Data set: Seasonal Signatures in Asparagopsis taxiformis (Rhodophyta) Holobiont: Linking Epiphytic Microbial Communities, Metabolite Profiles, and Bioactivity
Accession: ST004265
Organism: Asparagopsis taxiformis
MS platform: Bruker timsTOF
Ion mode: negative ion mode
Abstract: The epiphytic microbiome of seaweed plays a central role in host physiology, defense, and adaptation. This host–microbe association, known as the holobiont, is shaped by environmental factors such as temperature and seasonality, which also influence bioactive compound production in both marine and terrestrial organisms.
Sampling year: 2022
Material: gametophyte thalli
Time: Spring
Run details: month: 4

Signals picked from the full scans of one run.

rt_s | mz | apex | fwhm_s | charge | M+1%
276 | 268.8276 | 1.3e3 | 17 | - | -
278 | 312.7727 | 1.9e3 | 47 | - | -
278 | 194.9060 | 1.3e3 | 7 | - | -
280 | 364.7311 | 2.3e3 | 18 | - | -
280 | 558.6694 | 1.6e3 | 8 | - | -
281 | 273.1347 | 2.5e3 | 16 | - | -
281 | 348.8906 | 1.8e3 | 9 | - | -
281 | 316.8138 | 1.6e3 | 15 | - | -
282 | 120.0218 | 2.1e3 | 7 | - | -
283 | 225.1133 | 6.7e3 | 10 | - | -
283 | 181.1237 | 5.5e3 | 11 | - | -
283 | 304.8317 | 3.4e3 | 11 | - | -
283 | 366.7292 | 2.3e3 | 15 | - | -
283 | 306.8292 | 1.9e3 | 9 | - | -
283 | 566.6609 | 1.7e3 | 8 | - | -
283 | 137.1336 | 1.3e3 | 7 | - | -
284 | 562.6652 | 6.9e3 | 13 | 1 | 25
284 | 560.6670 | 4.6e3 | 15 | 1 | 52
284 | 380.7446 | 1.5e3 | 9 | - | -
284 | 559.6706 | 1.4e3 | 9 | - | -
286 | 378.7466 | 1.9e3 | 10 | - | -
287 | 467.6912 | 1.4e3 | 6 | - | -
288 | 151.0400 | 4.7e3 | 13 | - | -
288 | 314.8158 | 2.0e3 | 13 | - | -
288 | 471.6876 | 1.4e3 | 6 | - | -
288 | 312.9144 | 1.2e3 | 11 | - | -
289 | 177.0919 | 6.4e3 | 10 | - | -
289 | 242.1764 | 2.5e3 | 8 | - | -
289 | 469.6885 | 2.0e3 | 9 | - | -
289 | 326.7526 | 1.4e3 | 9 | - | -
289 | 329.7265 | 1.3e3 | 13 | - | -
290 | 593.6105 | 3.4e3 | 31 | - | -
290 | 195.1388 | 1.9e3 | 6 | - | -
292 | 591.6121 | 4.8e3 | 33 | - | -
292 | 209.1546 | 3.9e3 | 9 | - | -
292 | 253.1446 | 2.4e3 | 11 | - | -
292 | 493.2077 | 2.0e3 | 59 | - | -
293 | 296.9769 | 5.3e3 | 8 | - | -
293 | 420.8923 | 4.6e3 | 8 | - | -
293 | 298.9749 | 4.5e3 | 8 | - | -
293 | 424.8889 | 4.3e3 | 8 | - | -
293 | 589.6141 | 3.5e3 | 35 | - | -
293 | 570.7427 | 2.4e3 | 9 | - | -
293 | 114.8954 | 2.2e3 | 18 | - | -
293 | 574.7395 | 2.1e3 | 10 | - | -
293 | 496.6878 | 1.7e3 | 17 | - | -
294 | 332.7183 | 3.4e3 | 21 | - | -
294 | 392.7617 | 2.9e3 | 20 | - | -
294 | 572.7406 | 2.7e3 | 13 | - | -
294 | 116.8932 | 2.5e3 | 20 | - | -
294 | 270.9799 | 1.8e3 | 5 | - | -
294 | 350.9058 | 1.8e3 | 5 | - | -
294 | 312.8365 | 1.7e3 | 8 | - | -
294 | 504.6794 | 1.7e3 | 33 | - | -
296 | 502.6817 | 6.0e3 | 21 | - | -
296 | 310.8386 | 2.9e3 | 16 | - | -
296 | 390.7645 | 2.5e3 | 28 | - | -
296 | 142.9172 | 1.9e3 | 111 | - | -
296 | 308.8400 | 1.4e3 | 10 | - | -
297 | 498.6856 | 6.2e3 | 21 | - | -
297 | 370.8957 | 2.9e3 | 9 | - | -
297 | 230.9297 | 1.2e3 | 7 | - | -
298 | 236.0963 | 3.7e3 | 8 | - | -
298 | 606.6465 | 1.8e3 | 9 | - | -
300 | 482.8297 | 1.7e3 | 8 | - | -
301 | 430.8284 | 6.1e3 | 9 | - | -
301 | 475.1970 | 5.4e3 | 9 | - | -
301 | 654.5930 | 4.3e3 | 9 | - | -
301 | 648.5997 | 4.2e3 | 9 | - | -
302 | 604.6565 | 2.5e3 | 7 | - | -
302 | 458.6730 | 2.4e3 | 18 | - | -
302 | 274.8211 | 1.9e3 | 55 | - | -
304 | 402.8333 | 5.5e3 | 8 | - | -
304 | 366.7474 | 5.3e3 | 16 | - | -
304 | 612.7360 | 3.6e3 | 11 | - | -
304 | 602.6604 | 3.4e3 | 6 | - | -
304 | 610.7380 | 3.0e3 | 17 | - | -
304 | 468.6775 | 2.4e3 | 15 | - | -
304 | 154.1236 | 2.2e3 | 8 | - | -
305 | 562.5992 | 4.7e3 | 13 | - | -
305 | 560.6018 | 3.3e3 | 10 | - | -
305 | 566.5942 | 3.0e3 | 12 | - | -
305 | 301.0084 | 2.9e3 | 7 | - | -
305 | 614.7358 | 2.6e3 | 14 | - | -
305 | 462.8046 | 2.6e3 | 21 | - | -
305 | 303.0062 | 2.2e3 | 9 | - | -
305 | 276.8191 | 2.0e3 | 48 | - | -
307 | 564.5969 | 5.3e3 | 12 | - | -
307 | 370.7433 | 4.3e3 | 18 | - | -
307 | 546.7378 | 2.2e3 | 39 | - | -
307 | 299.0447 | 2.0e3 | 26 | - | -
307 | 458.8087 | 1.1e3 | 7 | - | -
309 | 638.7516 | 4.3e3 | 10 | - | -
309 | 636.7535 | 3.2e3 | 9 | - | -
309 | 378.8822 | 2.1e3 | 10 | - | -
309 | 312.8226 | 1.3e3 | 10 | - | -
311 | 380.8802 | 5.2e3 | 9 | - | -
311 | 335.0513 | 4.7e3 | 9 | - | -
311 | 557.1387 | 3.2e3 | 20 | - | -
311 | 640.7501 | 2.9e3 | 9 | - | -
